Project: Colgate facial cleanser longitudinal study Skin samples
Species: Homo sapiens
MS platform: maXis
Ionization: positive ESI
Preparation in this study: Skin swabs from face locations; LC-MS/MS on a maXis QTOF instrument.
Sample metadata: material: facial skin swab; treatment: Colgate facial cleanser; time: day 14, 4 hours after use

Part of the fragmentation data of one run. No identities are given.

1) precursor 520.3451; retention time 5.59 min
184.0728 100
337.1247 11
185.0621 10
285.2046 9
177.1096 8
404.2267 8
168.0627 8
185.0849 8
179.0876 8
293.2059 8
291.2139 7
263.2285 6
269.1405 6
407.2177 6
447.2846 6
504.3241 6
205.1144 6
225.0105 6

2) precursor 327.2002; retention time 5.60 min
327.2040 100
217.1972 25
91.0590 21
285.2819 20
235.2087 20
308.2989 19
95.0874 19
122.1037 16
109.0945 14
251.1994 14
325.3137 13
293.2798 13
207.1854 12
113.1337 12
268.2545 12
128.1518 11
268.1953 11
199.1623 11

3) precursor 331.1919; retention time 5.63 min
268.2569 100
329.3249 96
253.2127 76
101.0600 58
251.1798 58
232.2384 58
249.1866 56
315.2376 55
211.2055 53
106.0525 49
229.0985 48
329.2660 48
90.0655 47
115.0769 47
220.2135 45
103.0666 44
307.1529 44
269.2627 42

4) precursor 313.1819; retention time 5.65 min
313.1859 100
293.2163 55
159.0099 46
294.2099 32
268.2695 31
91.0522 31
166.1323 30
296.2934 23
235.2115 23
240.1527 18
199.0398 17
83.0876 16
295.2104 15
193.1987 15
265.2502 14
294.2488 13
95.0857 12
149.0566 12

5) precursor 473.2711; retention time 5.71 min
473.2740 100
236.1494 18
319.1368 14
454.3557 8
237.1521 5
415.2691 5
438.3528 4
471.2609 4
266.9643 4
437.3540 4
218.1349 3
446.1929 3
281.1405 3
470.3847 3
390.1624 3
183.1183 3
355.1535 3
320.1435 3

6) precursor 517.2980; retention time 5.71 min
517.3010 100
459.2910 10
515.3723 8
184.0739 7
272.2249 6
318.2217 5
501.3760 4
171.1366 4
104.1046 3
244.2244 3
199.1720 3
227.1480 3
345.1926 3
268.1312 3
341.2592 3
182.0614 3
213.1265 3
133.0863 3

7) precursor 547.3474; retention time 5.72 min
545.3617 100
547.3547 57
292.1920 24
272.2138 23
294.2013 22
234.0806 19
199.1685 19
302.3113 18
173.0470 18
217.1465 15
227.2002 15
386.2490 15
279.1970 14
119.0920 14
366.2099 13
226.1900 13
375.2023 13
305.0703 12

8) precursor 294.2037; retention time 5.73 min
294.2027 100
292.1945 5
235.2082 2
214.9401 2
250.1488 2
237.2197 2
165.1236 2
183.0995 1
149.1351 1
233.1889 1
109.0999 1
261.2206 1
237.1484 1
275.1963 1
236.1886 1
171.1304 1
113.0931 1
281.1789 1

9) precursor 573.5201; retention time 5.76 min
302.3024 100
284.2901 32
303.3074 28
272.2216 14
294.1980 8
89.0569 8
515.1779 7
277.1224 7
254.2806 7
313.1862 7
457.1998 7
555.4066 6
173.1205 6
204.1317 6
177.1146 6
229.2128 6
571.3440 6
313.2885 6

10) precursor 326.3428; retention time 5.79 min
326.3407 100
117.0528 9
95.0858 8
189.1110 8
308.3000 8
123.0406 7
267.2638 7
279.2241 7
174.9874 6
285.2883 6
324.3266 6
202.1134 5
319.3020 5
137.1198 5
207.2024 5
234.1944 5
308.1956 5
209.1886 4

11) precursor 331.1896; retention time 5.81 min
329.2071 100
272.2209 98
329.2972 84
189.1585 70
329.1549 59
284.2942 54
221.0772 51
157.0583 46
190.1179 42
207.1230 41
219.2113 40
135.1189 12

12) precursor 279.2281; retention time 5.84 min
279.2291 100
261.2236 65
111.1146 33
125.1358 33
167.0912 26
219.1740 24
255.1239 23
79.0545 22
195.1362 18
223.1573 18
238.1972 18
202.0750 17
97.0586 15
137.0943 11
233.1338 10
95.1247 7

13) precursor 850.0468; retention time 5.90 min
807.9993 100
850.0449 42
808.9989 22
675.9871 18
245.9375 7
563.9651 7
767.5215 7
810.0183 5
451.9570 5
299.9266 5
543.9678 5
523.9760 5
230.9276 4
227.9246 3
513.9672 3
655.9786 3
411.9317 3
128.1134 3

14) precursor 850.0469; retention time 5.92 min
808.0078 100
850.0537 36
809.0076 14
675.9861 12
583.9984 4
810.0002 4
431.9470 4
563.9670 3
247.8965 3
254.9691 3
768.4922 3
545.9771 3
696.0065 3
229.9243 3
676.9785 3
350.9607 3
225.9284 2
341.2780 2

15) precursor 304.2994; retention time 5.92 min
304.3025 100
212.2445 48
91.0572 21
95.0907 9
119.0941 8
213.2352 7
286.2266 6
217.1513 6
159.0779 5
221.1338 4
226.2066 3
138.1543 3

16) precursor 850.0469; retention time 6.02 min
808.0024 100
850.0515 42
809.0018 22
675.9800 17
385.2907 9
655.9733 7
563.9634 7
359.9429 6
227.9248 6
175.9917 4
583.9772 4
451.9488 3
247.9254 3
299.9246 3
319.9399 3
360.9282 3
386.2928 3
431.9489 3

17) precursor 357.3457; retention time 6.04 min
296.2909 100
357.3446 65
297.2956 42
263.2349 8
295.2188 7
118.0571 5
141.0905 5
274.2588 5
321.2606 5
107.0846 5
245.2319 5
177.1633 5
120.0693 4
265.2594 4
258.1985 4
173.1319 4
181.1238 4
337.3490 4

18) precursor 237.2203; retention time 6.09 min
237.2183 100
219.2089 19
220.2121 8
97.0673 5
211.2060 5
112.0842 4
137.1311 4
167.1444 3
93.0727 3
111.0783 3
231.0862 3
135.1052 3
218.2005 3
221.1153 2
109.1026 1

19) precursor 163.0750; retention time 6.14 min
163.0734 100
105.0340 44

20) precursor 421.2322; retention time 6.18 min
421.2361 100
321.1453 16
419.1920 12
419.2831 7
146.9828 4
120.9582 3
203.0427 3
145.1009 3
221.0537 3
322.1483 3
251.0875 3
227.2018 3
333.1970 3
405.2508 2
181.0831 2
93.0667 2
271.2075 2
238.0585 2

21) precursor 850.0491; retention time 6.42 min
808.0000 100
850.0483 47
808.9901 15
675.9824 10
523.9359 8
543.9464 8
324.3283 7
299.9240 6
847.5405 6
543.9756 6
271.9420 5
563.9429 5
694.0054 4
235.9705 4
199.1624 4
452.9422 4
809.9537 4
479.2564 4

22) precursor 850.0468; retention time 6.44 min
808.0024 100
850.0518 41
809.0142 20
236.9667 7
319.9352 7
675.9769 6
655.9753 5
847.5492 5
809.9898 5
324.3358 5
543.9562 5
339.9482 5
848.5384 4
329.2090 4
480.2759 4
309.9721 4
325.3533 4
440.0016 4

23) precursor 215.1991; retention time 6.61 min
215.1956 100
101.0623 15
173.1402 8

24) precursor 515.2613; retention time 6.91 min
515.2646 100
435.3698 17
513.3572 13
436.3734 6
223.2071 4
241.2142 3
239.1447 3
395.3169 2
435.3111 2
397.2657 2
205.1942 1
347.2597 1
133.0851 1
455.3054 1
285.2796 1
224.2025 1
242.2246 1
125.1294 1

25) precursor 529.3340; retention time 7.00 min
529.3373 100
319.1311 7
313.2099 4
487.2997 4
471.3295 3
526.4362 3
375.1679 3
488.3086 3
527.3713 2
527.2740 2
452.3965 2
435.3731 2
510.4066 2
509.3998 2
314.2160 2
431.2332 2
527.3315 1
263.0436 1

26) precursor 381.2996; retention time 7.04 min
289.2526 100
381.2951 80
271.2406 36
191.1766 35
290.2564 28
189.1670 19
121.0988 16
201.1684 14
109.1034 13
177.1641 13
177.1274 13
179.1429 13
363.2918 12
215.1778 12
95.0870 11
124.1216 11
217.1957 10
107.0821 10

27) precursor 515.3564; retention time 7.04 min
515.3580 100
513.3600 31
397.2810 2
177.0904 1
417.3897 1
102.0524 1
135.0839 1
126.0625 1
512.3428 1
287.1522 1
354.2760 1
257.2385 1
371.2586 1
151.0733 1
259.1677 1
455.3271 1
289.2237 1
111.0888 1

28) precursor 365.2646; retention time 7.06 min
365.2642 100
199.1496 7
193.2000 7
111.1209 7
304.2286 5
319.2632 4
157.0959 4
203.1791 4
185.1315 4
363.1744 4
135.1247 4
217.1905 4
161.1263 4
307.2610 4
322.1578 4
294.1794 3
331.0710 3
346.2831 3

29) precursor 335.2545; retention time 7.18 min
335.2539 100
333.2413 11
333.1566 5
105.0711 4
96.0856 3
222.1522 3
193.1964 3
217.1185 2
275.1469 2
297.2517 2
238.0694 2
176.1537 2
333.2751 2
315.2807 2
172.0797 2
225.1681 2
303.2242 1
85.0637 1

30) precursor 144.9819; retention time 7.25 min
121.9659 100
144.9809 69
103.9558 17
131.9628 11
123.9634 7
122.9662 4

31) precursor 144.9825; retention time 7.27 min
144.9811 100
121.9647 72
103.9550 19
131.9610 7
122.9743 5
123.9643 3

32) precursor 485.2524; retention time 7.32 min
485.2511 100
225.2203 33
405.3531 19
243.2322 18
226.2226 7
244.2348 4
195.1214 4
406.3567 3
261.2400 3
482.3651 2
95.0844 2
251.0847 2
97.0619 2
177.1137 2
123.1148 2
405.3009 2
133.0857 2
97.0996 2

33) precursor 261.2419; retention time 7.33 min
243.2431 100
175.1562 85
162.0496 84
261.2386 83
165.1196 79
121.1046 70
169.1149 55
163.1496 50
245.2276 44
244.2366 33

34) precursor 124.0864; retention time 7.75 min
124.0875 100
105.9508 5

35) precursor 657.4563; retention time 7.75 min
657.4519 100
655.4765 2
375.2880 2
655.4217 2
122.0574 2
309.2756 2
377.2409 2
339.2878 1
311.2640 1
363.1500 1
185.1341 1
327.2306 1
375.1934 1
166.1074 1
175.1334 1
351.2234 1
365.3275 1
654.5040 1

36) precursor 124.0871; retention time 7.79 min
124.0862 100
123.9629 14
123.0961 11
124.1206 3
122.9057 2

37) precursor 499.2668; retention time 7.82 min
499.2678 100
497.3617 18
439.3151 4
399.2910 3
249.1483 3
419.3121 2
331.2631 2
142.9339 2
419.3792 2
165.0961 2
195.0985 2
497.2839 2
125.0987 2
271.2483 2
387.2534 2
198.0828 2
496.5022 2
359.1469 1

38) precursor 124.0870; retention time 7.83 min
124.0873 100
105.9534 6

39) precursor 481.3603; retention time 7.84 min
481.3624 100
479.3411 8
441.1217 3
463.3546 3
340.1812 2
479.2802 2
435.3627 2
111.1154 2
104.1035 2
107.0898 2
440.1202 2
281.2534 2
119.0810 2
175.1304 2
219.2072 2
249.1039 1
399.3285 1
461.3093 1

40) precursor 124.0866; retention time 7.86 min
124.0876 100
123.9636 30
123.1147 6
124.1194 3
124.0400 3
123.0886 2
124.1558 1

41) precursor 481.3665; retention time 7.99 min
481.3625 100
463.3972 33
311.2921 26
479.3581 14
177.1092 9
464.4001 8
312.2965 7
152.1131 6
175.1365 5
479.2466 5
145.1011 5
89.0537 5
308.2851 5
357.3325 4
382.3041 4
265.1790 4
317.2121 4
371.2482 4

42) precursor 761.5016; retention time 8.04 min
761.5075 100
703.4982 9
704.5015 3
451.2149 2
477.2299 2
759.5311 1
495.2392 1
177.1120 1
175.1322 1
705.5085 1
463.8191 1
452.2201 1
281.1892 1
478.2406 1
513.3912 1
203.1400 1
365.1870 1
579.5116 1

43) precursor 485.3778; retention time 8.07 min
173.1533 100
115.1117 62
81.0301 39
117.0887 37
231.1940 33
485.3738 28
371.2435 21
233.1726 18
311.2169 15
185.1334 13
429.2782 12
290.2373 12
483.3211 11
175.1313 10
445.3118 10
387.2693 9
469.3769 9
116.1158 9

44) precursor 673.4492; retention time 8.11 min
673.4456 100
671.4653 6
143.1054 6
95.0519 5
309.2226 5
199.1440 5
107.0830 5
255.1529 5
455.3737 4
249.1501 4
407.2120 4
101.0593 4
389.2886 4
273.1221 4
309.1651 4
557.3917 4
133.0845 4
99.0806 4

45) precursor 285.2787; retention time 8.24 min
285.2819 100
85.1047 15
249.2632 13
267.1622 11
145.1243 10
227.1043 10
135.1164 7
244.0713 7
173.1575 7
283.2138 5

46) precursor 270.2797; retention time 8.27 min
270.2759 100
252.1740 10
228.2314 9
240.2368 6
97.0973 6
229.2053 6
123.1131 6

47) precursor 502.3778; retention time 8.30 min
117.0908 100
175.1318 77
115.1119 62
173.1532 47
233.1731 35
291.2158 17
176.1376 12
349.2581 8
115.0762 7
99.0806 6
118.0927 6
101.0943 5
116.1163 5
173.1139 5
407.3006 5
234.1771 4
174.1571 4
499.3951 4

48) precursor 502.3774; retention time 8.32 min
117.0911 100
175.1339 88
115.1114 64
173.1542 58
233.1747 41
291.2127 17
101.0972 12
234.1763 9
407.3035 9
118.0944 9
116.1162 8
99.0808 5
349.2583 5
174.1563 5
231.1906 4
465.3396 4
188.1053 4
177.1500 4

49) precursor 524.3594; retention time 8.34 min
524.3612 100
173.1522 10
115.1119 9
133.0870 9
188.1043 6
177.1144 6
214.1554 4
371.2214 3
395.2659 3
387.2724 2
331.2032 2
329.1850 2
395.7399 2
481.2623 2
125.1380 2
506.4531 2
97.1031 2
179.1480 2

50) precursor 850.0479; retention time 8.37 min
808.0013 100
850.0400 53
809.0037 20
847.5594 10
675.9832 9
583.9658 8
847.6145 8
205.1105 7
247.9286 7
319.9228 7
245.9329 6
431.9342 6
809.9923 5
543.9576 5
357.9552 5
225.1837 5
145.0535 5
236.9607 5

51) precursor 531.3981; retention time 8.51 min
117.0919 100
175.1328 70
173.1531 64
115.1121 52
233.1752 47
291.2166 17
174.1588 10
231.1955 9
115.0766 8
118.0963 8
407.3045 8
234.1778 8
349.2541 7
116.1141 5
176.1342 5
99.0807 4
292.2188 4
367.2662 3

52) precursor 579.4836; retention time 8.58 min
579.4870 100
173.1521 45
117.0903 37
222.1418 36
291.2217 32
577.4413 32
577.5055 32
577.4059 27
221.1356 27
177.1157 25
125.0567 24
185.0832 24
161.1209 22
183.0911 21
563.3762 21
527.3663 21
277.1772 20
139.0783 20

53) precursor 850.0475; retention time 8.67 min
808.0012 100
850.0450 33
809.0068 14
675.9775 8
563.9641 6
543.9598 5
431.9395 4
809.9941 4
583.9629 3
846.5872 3
245.9417 3
655.9797 3
695.9858 3
847.6056 3
359.9505 2
676.9884 2
319.9357 2
298.9119 2

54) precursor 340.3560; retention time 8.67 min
340.3523 100
338.3441 15
109.0967 10
209.1839 8
139.1421 7
297.3124 7
303.3188 6
116.1053 6
220.2070 5
279.2121 5
321.2980 5
284.2930 4
283.2684 4
175.0717 4
322.3098 3

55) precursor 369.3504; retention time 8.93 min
369.3547 100
367.3357 38
95.0870 19
327.3319 16
356.0612 16
160.1253 15
324.3337 14
216.1891 14
123.1134 12
196.1481 12
107.0802 11
97.1025 11
197.1174 11
259.2393 10
327.1101 10
125.1389 10
285.0219 6
239.7989 6

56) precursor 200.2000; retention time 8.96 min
200.1978 100
101.0570 17
163.1499 11

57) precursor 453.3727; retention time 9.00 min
453.3662 100
393.3495 47
421.3308 25
240.2369 18
275.2315 18
214.1677 18
175.1510 17
203.1763 16
451.2470 15
145.0875 15
409.2838 15
228.1346 14
261.2566 14
81.0688 14
226.2165 13
184.1752 13
276.1952 13
395.3570 12

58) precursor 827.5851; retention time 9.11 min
827.5835 100
233.1733 8
173.1534 7
117.0908 6
115.1105 4
282.2526 3
574.3752 3
175.1256 3
823.6248 2
87.0808 2
291.2131 2
771.5447 2
349.2552 2
425.3025 2
617.3333 2
254.2221 2
160.1429 2
415.1328 2

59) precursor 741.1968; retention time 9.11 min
299.0588 100
503.1047 48
429.0870 33
359.0291 32
355.0660 31
505.1000 23
225.0414 21
239.0967 18
504.1008 17
175.1330 14
300.0595 13
344.9796 13
415.0335 13
281.0532 12
301.0657 10
341.0149 10
167.0528 10
430.0966 9

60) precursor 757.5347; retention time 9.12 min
757.5385 100
253.2128 27
233.1690 23
281.2475 18
269.2420 18
405.2507 17
251.1854 16
101.0987 16
157.1214 16
269.0381 15
109.0766 15
755.6357 15
227.1949 14
458.1039 14
311.2559 14
329.1578 14
353.2427 14
297.2775 13
